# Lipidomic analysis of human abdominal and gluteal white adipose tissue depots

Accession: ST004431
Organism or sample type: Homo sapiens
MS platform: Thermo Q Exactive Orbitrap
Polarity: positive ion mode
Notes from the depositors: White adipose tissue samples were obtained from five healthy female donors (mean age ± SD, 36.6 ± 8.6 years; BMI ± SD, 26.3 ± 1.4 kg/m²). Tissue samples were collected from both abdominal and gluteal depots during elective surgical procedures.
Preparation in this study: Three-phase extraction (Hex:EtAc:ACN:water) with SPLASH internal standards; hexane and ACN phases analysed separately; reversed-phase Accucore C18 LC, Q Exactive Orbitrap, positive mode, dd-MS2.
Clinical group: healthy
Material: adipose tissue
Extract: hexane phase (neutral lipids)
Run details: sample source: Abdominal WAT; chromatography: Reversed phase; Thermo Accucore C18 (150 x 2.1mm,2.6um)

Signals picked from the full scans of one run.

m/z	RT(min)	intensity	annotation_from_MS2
847.813	24.28	2.4e6
920.865	24.33	6.7e7	TG 55:1, C58H110O6 [M+NH4]+
869.795	24.33	1.2e7
892.832	24.37	1.3e7	TG 53:1, C56H106O6 [M+NH4]+
925.820	24.37	1.0e7	C58H110NaO6+
897.787	24.41	2.0e6
878.856	24.41	1.8e6
960.897	24.55	2.6e8	TG 58:2, C61H114O6 [M+NH4]+
965.851	24.55	3.2e7
981.825	24.55	3.8e6
986.911	24.59	5.3e7	TG 60:3, C63H116O6 [M+NH4]+
838.824	24.59	2.3e7	C53H108NO5+
991.867	24.59	7.1e6	C63H116NaO6+
843.779	24.59	5.7e6
1000.926	24.59	4.0e6	TG 61:3, C64H118O6 [M+NH4]+
944.903	24.63	3.1e6
934.882	24.77	2.8e8
939.835	24.81	3.9e7
934.784	24.81	1.9e6
955.809	24.86	4.3e6
890.855	24.90	3.3e6	C57H112NO5+
974.911	24.99	2.2e7	TG 59:2, C62H116O6 [M+NH4]+
918.886	24.99	6.8e6
979.867	24.99	5.1e6
923.841	24.99	2.5e6
908.866	25.17	1.4e8	TG 54:0, C57H110O6 [M+NH4]+
913.820	25.17	2.9e7	C57H110NaO6+
929.795	25.17	3.2e6	C57H110KO6+
948.896	25.21	2.0e7	TG 57:1, C60H114O6 [M+NH4]+
922.880	25.21	4.8e6	TG 55:0, C58H112O6 [M+NH4]+
953.851	25.21	4.4e6
892.871	25.26	9.5e6
897.826	25.26	3.7e6
920.862	25.35	1.7e6	TG 55:1, C58H110O6 [M+NH4]+
988.927	25.39	1.1e8	TG 60:2, C63H118O6 [M+NH4]+
993.882	25.39	2.4e7	C63H118O6 [M+Na]+
1009.855	25.39	2.9e6
1014.942	25.44	9.7e6	TG 62:3, C65H120O6 [M+NH4]+
1019.897	25.44	2.1e6	C65H120NaO6+
972.933	25.48	2.3e6
866.854	25.57	3.3e6
923.883	25.62	3.2e6
962.912	25.66	1.0e8	TG 58:1, C61H116O6 [M+NH4]+
967.867	25.66	2.4e7	C61H116NaO6+
983.840	25.66	2.8e6
1002.944	25.79	7.2e6	TG 61:2, C64H120O6 [M+NH4]+
1007.899	25.79	2.4e6
946.918	25.84	3.4e6
981.884	26.02	2.2e6
936.897	26.07	1.5e7
976.929	26.07	7.3e6	TG 59:1, C62H118O6 [M+NH4]+
941.853	26.07	4.9e6
920.903	26.07	3.5e6
925.857	26.07	1.9e6
1016.960	26.20	1.8e7	TG 62:2, C65H122O6 [M+NH4]+
1021.915	26.20	6.1e6	C65H122NaO6+
990.945	26.43	2.4e7	TG 60:1, C63H120O6 [M+NH4]+
995.900	26.43	7.9e6	C63H120NaO6+
964.929	26.75	3.2e6	TG 58:0, C61H118O6 [M+NH4]+
1004.960	26.80	1.8e6	TG 61:1, C64H122O6 [M+NH4]+
1044.992	26.84	2.8e6	C67H130NO6+
1018.976	27.07	6.0e6	TG 62:1, C65H124O6 [M+NH4]+
1023.931	27.07	1.9e6
391.285	27.12	9.0e6
413.267	32.13	8.1e6
414.270	32.27	2.1e6
301.142	32.53	2.1e6
335.126	32.53	1.7e6
420.886	32.57	1.9e6
430.915	32.62	2.1e7
362.927	32.62	1.4e7
498.902	32.62	1.4e7
566.890	32.62	1.1e7
634.877	32.62	8.7e6
702.864	32.62	8.2e6
770.852	32.62	6.3e6
838.839	32.62	5.0e6
906.826	32.62	3.6e6
294.939	32.62	2.7e6
974.814	32.62	2.6e6
1042.802	32.62	1.9e6
